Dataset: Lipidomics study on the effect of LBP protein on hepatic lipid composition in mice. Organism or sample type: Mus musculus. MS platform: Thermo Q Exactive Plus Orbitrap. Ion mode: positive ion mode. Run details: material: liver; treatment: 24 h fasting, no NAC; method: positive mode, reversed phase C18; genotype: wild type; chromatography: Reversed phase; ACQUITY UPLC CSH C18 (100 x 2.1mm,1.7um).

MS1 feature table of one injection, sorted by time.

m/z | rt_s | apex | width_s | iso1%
291.0691 | 57 | 1.0e7 | 6 | 11
268.1032 | 57 | 5.2e6 | 5 | 9
427.1074 | 57 | 3.6e6 | 5 | -
250.0928 | 57 | 3.5e6 | 9 | 13
559.1492 | 57 | 2.7e6 | 5 | 22
250.1278 | 57 | 2.2e6 | 6 | -
232.1171 | 57 | 1.9e6 | 8 | -
210.1331 | 57 | 1.3e6 | 5 | -
307.0429 | 58 | 1.5e7 | 5 | 11
480.2767 | 58 | 7.9e6 | 9 | 29
531.3088 | 58 | 7.5e6 | 8 | 29
516.2979 | 58 | 7.5e6 | 8 | 29
264.1435 | 58 | 4.6e6 | 13 | -
295.0654 | 58 | 3.7e6 | 5 | -
246.1330 | 58 | 3.4e6 | 14 | -
514.2823 | 58 | 3.3e6 | 8 | 28
496.2716 | 58 | 2.5e6 | 8 | 29
244.0786 | 58 | 1.8e6 | 8 | -
515.3137 | 58 | 1.2e6 | 9 | 30
282.1188 | 58 | 1.1e6 | 8 | -
286.1253 | 58 | 1.1e6 | 9 | -
641.3133 | 58 | 1.1e6 | 6 | 34
237.1802 | 58 | 1.0e6 | 6 | -
498.2874 | 59 | 6.1e6 | 8 | 29
462.2661 | 59 | 3.5e6 | 9 | 28
269.0873 | 59 | 1.4e6 | 9 | 10
233.1489 | 59 | 1.1e6 | 10 | -
257.1465 | 59 | 1.0e6 | 6 | -
472.3116 | 59 | 1.0e6 | 8 | 23
538.2797 | 60 | 5.4e6 | 7 | 29
647.3928 | 60 | 3.6e6 | 7 | 36
213.1593 | 60 | 3.5e6 | 9 | 11
217.1542 | 60 | 3.2e6 | 9 | 12
464.2821 | 60 | 2.3e6 | 10 | 31
460.3776 | 60 | 1.6e6 | 12 | 31
462.3932 | 60 | 1.5e6 | 10 | 39
560.2618 | 60 | 1.3e6 | 6 | 28
482.2935 | 60 | 1.2e6 | 12 | 25
458.3617 | 60 | 1.1e6 | 13 | 38
204.1378 | 60 | 1.1e6 | 9 | 14
